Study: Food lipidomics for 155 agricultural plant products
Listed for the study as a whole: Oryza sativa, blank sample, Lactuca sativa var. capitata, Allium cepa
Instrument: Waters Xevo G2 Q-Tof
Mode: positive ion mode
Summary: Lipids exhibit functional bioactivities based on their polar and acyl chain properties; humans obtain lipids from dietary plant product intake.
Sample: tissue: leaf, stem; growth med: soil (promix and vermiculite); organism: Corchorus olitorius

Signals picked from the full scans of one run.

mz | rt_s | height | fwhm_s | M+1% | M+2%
536.4243 | 744 | 3.5e2 | 2 | - | -
714.5085 | 744 | 7.4e2 | 3 | 57 | -
714.5037 | 745 | 8.5e2 | 3 | - | -
139.1222 | 745 | 4.7e2 | 4 | - | -
691.5128 | 745 | 4.2e2 | 4 | - | -
147.9301 | 745 | 9.3e2 | 4 | - | -
155.1182 | 745 | 6.3e2 | 5 | - | -
190.9600 | 746 | 8.0e2 | 3 | - | -
183.1450 | 746 | 8.0e2 | 3 | - | -
128.1071 | 746 | 9.2e2 | 7 | - | -
714.4923 | 746 | 6.1e2 | 6 | - | -
691.4984 | 746 | 4.2e2 | 4 | - | -
718.5224 | 746 | 3.6e2 | 2 | - | -
170.1295 | 746 | 1.4e3 | 20 | - | -
872.5665 | 746 | 5.1e2 | 5 | - | -
338.3422 | 746 | 4.1e2 | 4 | - | -
149.0232 | 746 | 7.8e2 | 3 | - | -
392.2925 | 746 | 4.5e2 | 3 | - | -
167.0362 | 746 | 3.5e2 | 6 | - | -
871.5794 | 747 | 6.3e2 | 1 | - | -
427.3790 | 747 | 5.0e2 | 3 | - | -
279.1610 | 747 | 4.5e2 | 4 | - | -
158.1512 | 747 | 4.4e2 | 2 | - | -
450.3485 | 747 | 4.1e2 | 3 | - | -
171.1379 | 747 | 4.0e2 | 2 | - | -
690.5087 | 748 | 1.1e3 | 3 | - | -
111.0890 | 748 | 8.7e2 | 3 | - | -
301.2150 | 748 | 5.2e2 | 3 | - | -
171.1493 | 748 | 5.8e2 | 13 | - | -
207.1563 | 748 | 4.4e2 | 3 | - | -
758.5649 | 748 | 3.5e2 | 2 | - | -
155.1227 | 748 | 7.2e2 | 2 | - | -
129.1025 | 748 | 5.2e2 | 13 | - | -
695.4600 | 748 | 4.0e2 | 5 | - | -
190.9561 | 749 | 6.2e2 | 2 | - | -
195.1329 | 749 | 4.2e2 | 2 | - | -
695.4720 | 749 | 4.1e2 | 2 | 43 | -
871.5805 | 749 | 6.4e2 | 4 | - | -
185.1145 | 749 | 5.7e2 | 1 | - | -
718.5165 | 749 | 4.3e2 | 2 | - | -
716.5101 | 750 | 4.5e2 | 4 | - | -
213.1798 | 750 | 4.0e2 | 1 | - | -
691.5072 | 750 | 7.6e2 | 3 | - | -
199.1702 | 750 | 4.3e2 | 2 | - | -
689.4977 | 751 | 4.0e2 | 6 | - | -
254.1812 | 751 | 5.4e2 | 2 | - | -
125.1078 | 751 | 9.1e2 | 2 | - | -
536.4315 | 752 | 6.2e2 | 2 | - | -
1050.9887 | 752 | 4.8e2 | 3 | - | -
128.1048 | 752 | 1.2e3 | 2 | - | -
691.5211 | 752 | 4.0e2 | 2 | - | -
156.1390 | 753 | 4.6e2 | 9 | - | -
716.5237 | 753 | 4.9e2 | 7 | - | -
719.4472 | 753 | 3.4e2 | 1 | - | -
188.9592 | 754 | 8.3e2 | 15 | - | -
690.5088 | 754 | 1.1e3 | 6 | - | -
155.1192 | 754 | 5.0e2 | 2 | - | -
129.1061 | 754 | 3.6e2 | 2 | - | -
198.1623 | 754 | 3.5e2 | 3 | - | -
871.5665 | 754 | 4.9e2 | 3 | - | -
427.3816 | 754 | 4.7e2 | 5 | - | -
714.5062 | 754 | 8.9e2 | 7 | - | -
712.4930 | 754 | 5.0e2 | 4 | - | -
139.1239 | 754 | 5.0e2 | 9 | - | -
158.1536 | 755 | 4.1e2 | 2 | - | -
716.5266 | 755 | 6.5e2 | 2 | - | -
721.4775 | 755 | 5.2e2 | 2 | - | -
142.1234 | 755 | 4.9e2 | 4 | - | -
688.4899 | 755 | 1.3e3 | 3 | - | -
129.1025 | 756 | 6.3e2 | 4 | - | -
695.4576 | 756 | 5.8e2 | 2 | - | -
301.2168 | 756 | 4.5e2 | 3 | - | -
692.5230 | 756 | 5.6e2 | 3 | - | -
183.1437 | 756 | 4.4e2 | 2 | - | -
169.1299 | 757 | 1.3e3 | 3 | - | -
692.5051 | 757 | 4.5e2 | 4 | - | -
689.4950 | 757 | 5.1e2 | 3 | - | -
171.1539 | 757 | 5.3e2 | 2 | - | -
114.0926 | 757 | 8.0e2 | 9 | - | -
139.1230 | 757 | 4.0e2 | 2 | - | -
190.9596 | 758 | 7.1e2 | 10 | - | -
112.1111 | 758 | 4.7e2 | 1 | - | -
207.1590 | 758 | 4.2e2 | 2 | - | -
147.9282 | 758 | 1.2e3 | 2 | - | -
716.4984 | 758 | 9.0e2 | 2 | - | -
714.5106 | 759 | 9.7e2 | 2 | - | -
156.1363 | 759 | 8.8e2 | 1 | - | -
151.1247 | 759 | 5.9e2 | 4 | - | -
155.1170 | 759 | 5.2e2 | 7 | - | -
207.1636 | 759 | 6.1e2 | 3 | - | -
697.4893 | 759 | 4.4e2 | 1 | - | -
712.4828 | 759 | 5.1e2 | 3 | - | -
190.9629 | 760 | 5.2e2 | 2 | - | -
693.4460 | 760 | 9.3e2 | 2 | - | -
716.5265 | 760 | 6.2e2 | 4 | - | -
183.1518 | 760 | 5.6e2 | 4 | - | -
129.1005 | 760 | 4.5e2 | 3 | - | -
158.1505 | 760 | 3.5e2 | 4 | - | -
170.1296 | 760 | 1.6e3 | 9 | - | -
171.1447 | 760 | 6.5e2 | 2 | - | -
718.5421 | 761 | 4.1e2 | 3 | - | -
219.1766 | 761 | 3.4e2 | 2 | - | -
183.1475 | 761 | 5.6e2 | 2 | - | -
697.4630 | 761 | 6.1e2 | 3 | - | -
195.1261 | 761 | 4.4e2 | 2 | - | -
712.4896 | 762 | 7.1e2 | 1 | - | -
118.0879 | 762 | 3.8e2 | 7 | - | -
689.4827 | 762 | 3.8e2 | 2 | - | -
155.1222 | 762 | 4.2e2 | 3 | - | -
710.4815 | 762 | 3.4e2 | 2 | - | -
691.4957 | 762 | 4.8e2 | 3 | - | -
188.9488 | 763 | 5.6e2 | 2 | - | -
142.1247 | 763 | 4.1e2 | 5 | - | -
171.1338 | 763 | 4.1e2 | 2 | - | -
721.4825 | 763 | 4.9e2 | 1 | - | -
151.1244 | 763 | 5.1e2 | 4 | - | -
673.4873 | 763 | 3.6e2 | 6 | - | -
689.4976 | 764 | 5.5e2 | 2 | - | -
188.9580 | 764 | 9.9e2 | 3 | - | -
715.5144 | 764 | 7.1e2 | 3 | - | -
689.4890 | 764 | 5.8e2 | 2 | - | -
391.2792 | 764 | 7.7e2 | 4 | - | -
118.0857 | 764 | 3.4e2 | 3 | - | -
712.5075 | 765 | 4.9e2 | 3 | - | -
710.4665 | 765 | 3.7e2 | 2 | - | -
697.4822 | 765 | 4.3e2 | 3 | - | -
671.4605 | 765 | 3.6e2 | 2 | - | -
688.4897 | 765 | 1.4e3 | 5 | - | -
695.4544 | 765 | 6.9e2 | 3 | - | -
715.5056 | 765 | 9.8e2 | 2 | - | -
691.5012 | 765 | 6.4e2 | 2 | - | -
149.0249 | 765 | 5.0e2 | 3 | - | -
716.5125 | 766 | 7.6e2 | 7 | - | -
391.2887 | 766 | 5.3e2 | 1 | - | -
149.9327 | 766 | 9.9e2 | 5 | - | -
190.9576 | 766 | 7.4e2 | 2 | - | -
718.5418 | 766 | 4.6e2 | 3 | - | -
717.5245 | 766 | 3.9e2 | 6 | - | -
715.5229 | 767 | 8.7e2 | 1 | - | -
188.9504 | 767 | 5.7e2 | 1 | - | -
125.1086 | 767 | 4.3e2 | 7 | - | -
695.4625 | 768 | 6.0e2 | 3 | - | -
183.1486 | 768 | 4.7e2 | 2 | - | -
171.1503 | 768 | 6.6e2 | 4 | - | -
139.1219 | 768 | 3.7e2 | 2 | - | -
712.4904 | 768 | 1.1e3 | 4 | - | -
129.1029 | 768 | 4.2e2 | 8 | - | -
689.4960 | 769 | 7.2e2 | 9 | - | -
575.5008 | 769 | 4.8e2 | 4 | - | -
710.4885 | 769 | 4.8e2 | 2 | - | -
190.9551 | 769 | 7.7e2 | 2 | - | -
111.0898 | 769 | 4.3e2 | 2 | - | -
171.1473 | 769 | 5.3e2 | 2 | - | -
142.1248 | 769 | 5.1e2 | 2 | - | -
158.1586 | 769 | 3.5e2 | 3 | - | -
673.4821 | 770 | 4.8e2 | 4 | - | -
139.1246 | 770 | 3.7e2 | 1 | - | -
118.0895 | 770 | 3.5e2 | 2 | - | -
710.4752 | 770 | 5.0e2 | 4 | - | -
147.9318 | 771 | 1.4e3 | 14 | - | -
716.5181 | 771 | 7.3e2 | 3 | - | -
114.0909 | 771 | 4.7e2 | 10 | - | -
688.4837 | 771 | 1.3e3 | 4 | - | -
691.5168 | 772 | 5.9e2 | 2 | - | -
146.1216 | 772 | 3.8e2 | 2 | - | -
714.5065 | 772 | 1.6e3 | 7 | - | -
718.5266 | 772 | 5.0e2 | 3 | - | -
692.5225 | 773 | 4.7e2 | 4 | - | -
102.0953 | 773 | 4.3e2 | 2 | - | -
715.5040 | 774 | 5.2e2 | 2 | - | -
149.0223 | 774 | 3.6e2 | 2 | - | -
171.1039 | 774 | 3.5e2 | 2 | - | -
139.0471 | 774 | 3.6e2 | 2 | - | -
713.4971 | 775 | 4.4e2 | 5 | - | -
171.1443 | 775 | 9.0e2 | 3 | - | -
692.5093 | 775 | 4.2e2 | 2 | - | -
691.5119 | 776 | 4.8e2 | 5 | - | -
715.5223 | 776 | 3.9e2 | 2 | - | -
171.1491 | 776 | 5.5e2 | 2 | - | -
673.4704 | 776 | 4.8e2 | 2 | - | -
717.5402 | 776 | 3.7e2 | 2 | - | -
715.4941 | 776 | 3.4e2 | 1 | - | -
128.1072 | 777 | 7.2e2 | 2 | - | -
183.1453 | 777 | 3.5e2 | 2 | - | -
186.0467 | 777 | 3.6e2 | 1 | - | -
716.5284 | 778 | 6.4e2 | 4 | - | -
188.9565 | 778 | 5.6e2 | 2 | - | -
712.4945 | 778 | 7.5e2 | 2 | - | -
691.4962 | 779 | 7.2e2 | 2 | - | -
129.0984 | 779 | 4.1e2 | 3 | - | -
690.4981 | 779 | 8.4e2 | 1 | - | -
190.9581 | 780 | 8.3e2 | 12 | - | -
149.9310 | 780 | 1.1e3 | 16 | - | -
142.1189 | 780 | 5.5e2 | 2 | - | -
714.4895 | 781 | 5.3e2 | 2 | - | -
688.4765 | 781 | 4.7e2 | 3 | - | -
697.4643 | 781 | 3.8e2 | 2 | - | -
715.5046 | 781 | 4.0e2 | 2 | 45 | -
169.1360 | 781 | 4.0e2 | 4 | - | -
128.1066 | 782 | 5.2e2 | 4 | - | -
169.1292 | 782 | 4.0e2 | 2 | - | -
186.0439 | 782 | 3.7e2 | 4 | - | -
171.1514 | 782 | 3.9e2 | 3 | - | -
688.5018 | 782 | 3.9e2 | 4 | - | -
714.5188 | 783 | 6.7e2 | 2 | - | -
190.9562 | 784 | 7.6e2 | 2 | - | -
144.9822 | 784 | 4.7e2 | 3 | - | -
146.9807 | 784 | 3.5e2 | 1 | - | -
129.1028 | 784 | 4.2e2 | 4 | - | -
153.1290 | 784 | 3.6e2 | 2 | - | -
149.9344 | 784 | 6.4e2 | 2 | - | -
139.0437 | 785 | 4.3e2 | 1 | - | -
188.9572 | 785 | 9.2e2 | 2 | - | -
690.4939 | 785 | 4.6e2 | 2 | - | -
169.1230 | 786 | 6.5e2 | 1 | - | -
688.4725 | 786 | 4.3e2 | 1 | - | -
128.0981 | 787 | 3.6e2 | 2 | - | -
171.1486 | 787 | 7.8e2 | 3 | - | -
186.0458 | 787 | 3.6e2 | 2 | - | -
690.5206 | 788 | 3.9e2 | 5 | - | -
200.0614 | 788 | 3.8e2 | 2 | - | -
114.0896 | 788 | 5.1e2 | 3 | - | -
149.9298 | 789 | 9.2e2 | 3 | - | -
142.1227 | 789 | 6.0e2 | 1 | - | -
111.0874 | 789 | 4.1e2 | 1 | - | -
147.9343 | 790 | 5.5e2 | 2 | - | -
111.0914 | 790 | 4.6e2 | 2 | - | -
144.9815 | 791 | 1.1e3 | 3 | - | -
147.9308 | 791 | 9.6e2 | 6 | - | -
149.9234 | 791 | 8.0e2 | 2 | - | -
171.1468 | 791 | 8.2e2 | 3 | - | -
149.9318 | 791 | 7.8e2 | 2 | - | -
170.1266 | 791 | 6.6e2 | 6 | - | -
146.9778 | 791 | 4.5e2 | 2 | - | -
169.1313 | 792 | 4.6e2 | 4 | - | -
171.1530 | 792 | 7.4e2 | 2 | - | -
144.9838 | 793 | 1.5e3 | 4 | - | -
716.5218 | 793 | 4.0e2 | 1 | - | -
171.1470 | 793 | 5.6e2 | 3 | - | -
190.9572 | 794 | 8.6e2 | 9 | - | -
128.1049 | 797 | 3.6e2 | 1 | - | -
171.1483 | 799 | 7.6e2 | 2 | - | -
146.1145 | 800 | 5.7e2 | 1 | - | -
207.1576 | 800 | 3.8e2 | 2 | - | -
149.9309 | 801 | 9.5e2 | 3 | - | -
146.9784 | 801 | 9.5e2 | 3 | - | -
103.9557 | 801 | 3.4e2 | 1 | - | -
170.1257 | 801 | 6.0e2 | 3 | - | -
169.1328 | 803 | 5.2e2 | 3 | - | -
170.1310 | 803 | 6.1e2 | 7 | - | -
111.0910 | 803 | 3.9e2 | 3 | - | -
188.9607 | 805 | 4.7e2 | 2 | - | -
190.9588 | 805 | 7.0e2 | 7 | - | -
128.1020 | 806 | 3.6e2 | 1 | - | -
171.1487 | 806 | 8.1e2 | 19 | - | -
105.9513 | 807 | 3.8e2 | 1 | - | -
188.9576 | 808 | 6.7e2 | 4 | - | -
147.9341 | 808 | 6.5e2 | 2 | - | -
146.9801 | 808 | 9.2e2 | 4 | - | -
128.1077 | 808 | 3.7e2 | 2 | - | -
188.9606 | 809 | 5.5e2 | 6 | - | -
146.9832 | 810 | 1.1e3 | 1 | - | -
147.9275 | 811 | 1.1e3 | 3 | - | -
188.9565 | 812 | 8.3e2 | 6 | - | -
146.9791 | 813 | 1.0e3 | 6 | - | -
151.1240 | 813 | 7.9e2 | 2 | - | -
147.9344 | 814 | 4.9e2 | 2 | - | -
190.9593 | 815 | 5.8e2 | 5 | - | -
118.0872 | 816 | 3.6e2 | 1 | - | -
155.1193 | 816 | 4.0e2 | 1 | - | -
183.1412 | 816 | 3.7e2 | 1 | - | -
146.9823 | 818 | 1.0e3 | 2 | - | -
188.9606 | 819 | 6.0e2 | 4 | - | -
147.9315 | 820 | 9.9e2 | 11 | - | -
190.9555 | 820 | 7.1e2 | 10 | - | -
111.0933 | 820 | 4.4e2 | 3 | - | -
190.9608 | 821 | 5.0e2 | 2 | - | -
171.1483 | 821 | 7.2e2 | 3 | - | -
118.0869 | 822 | 3.5e2 | 2 | - | -
155.9753 | 823 | 3.6e2 | 3 | - | -
190.9590 | 824 | 7.7e2 | 2 | - | -
171.1520 | 824 | 5.1e2 | 2 | - | -
128.1075 | 824 | 3.8e2 | 2 | - | -
188.9576 | 824 | 7.8e2 | 6 | - | -
170.1303 | 826 | 6.8e2 | 6 | - | -
188.9623 | 827 | 5.4e2 | 3 | - | -
155.1071 | 828 | 3.4e2 | 2 | - | -
146.9809 | 828 | 7.2e2 | 12 | - | -
171.1497 | 829 | 8.0e2 | 5 | - | -
170.1261 | 829 | 5.7e2 | 2 | - | -
155.1087 | 830 | 3.5e2 | 1 | - | -
128.1066 | 832 | 4.1e2 | 3 | - | -
111.0925 | 833 | 3.5e2 | 7 | - | -
149.9328 | 834 | 8.2e2 | 5 | - | -
188.9580 | 834 | 6.5e2 | 8 | - | -
213.1835 | 835 | 4.7e2 | 1 | - | -
147.9328 | 836 | 8.5e2 | 3 | - | -
171.1561 | 837 | 3.4e2 | 3 | - | -
146.9841 | 837 | 5.0e2 | 6 | - | -
196.9934 | 838 | 3.8e2 | 1 | - | -
171.1517 | 840 | 7.0e2 | 3 | - | -
190.9592 | 840 | 5.4e2 | 2 | - | -
170.1263 | 841 | 4.8e2 | 4 | - | -
171.1464 | 842 | 6.8e2 | 3 | - | -
190.9618 | 842 | 4.8e2 | 2 | - | -
147.9319 | 843 | 6.8e2 | 8 | - | -
190.9570 | 844 | 5.4e2 | 2 | - | -
171.1491 | 845 | 5.5e2 | 2 | - | -
190.9603 | 845 | 5.8e2 | 2 | - | -
149.9349 | 845 | 5.8e2 | 2 | - | -
199.1730 | 846 | 4.8e2 | 1 | - | -
149.9328 | 846 | 8.2e2 | 10 | - | -
170.1327 | 846 | 5.8e2 | 1 | - | -
188.9593 | 847 | 9.6e2 | 6 | - | -
169.1344 | 848 | 4.4e2 | 3 | - | -
197.0021 | 848 | 3.7e2 | 1 | - | -
149.9313 | 849 | 7.3e2 | 3 | - | -
114.0905 | 850 | 4.8e2 | 1 | - | -
111.0958 | 850 | 3.8e2 | 2 | - | -
171.1154 | 850 | 3.4e2 | 2 | - | -
170.1315 | 851 | 7.0e2 | 4 | - | -
171.1513 | 851 | 7.0e2 | 7 | - | -
190.9580 | 851 | 7.4e2 | 2 | - | -
147.9318 | 851 | 1.2e3 | 6 | - | -
111.0930 | 856 | 3.4e2 | 2 | - | -
146.9811 | 856 | 4.9e2 | 5 | - | -
114.0912 | 856 | 4.6e2 | 4 | - | -
188.9639 | 856 | 4.1e2 | 4 | - | -
170.1288 | 857 | 5.4e2 | 3 | - | -
171.1481 | 857 | 6.9e2 | 4 | - | -
149.0258 | 858 | 3.5e2 | 3 | - | -
149.9325 | 859 | 9.2e2 | 18 | - | -
170.1313 | 859 | 5.4e2 | 3 | - | -
111.0905 | 859 | 6.7e2 | 2 | - | -
188.9601 | 860 | 7.3e2 | 5 | - | -
149.9292 | 861 | 7.1e2 | 2 | - | -
170.1283 | 861 | 6.2e2 | 3 | - | -
171.1493 | 861 | 8.1e2 | 4 | - | -
118.0859 | 862 | 3.5e2 | 2 | - | -
128.1051 | 863 | 4.3e2 | 3 | - | -
146.9783 | 865 | 3.8e2 | 3 | - | -
128.1110 | 865 | 6.1e2 | 1 | - | -
190.9601 | 867 | 6.1e2 | 2 | - | -
169.1358 | 867 | 3.4e2 | 3 | - | -
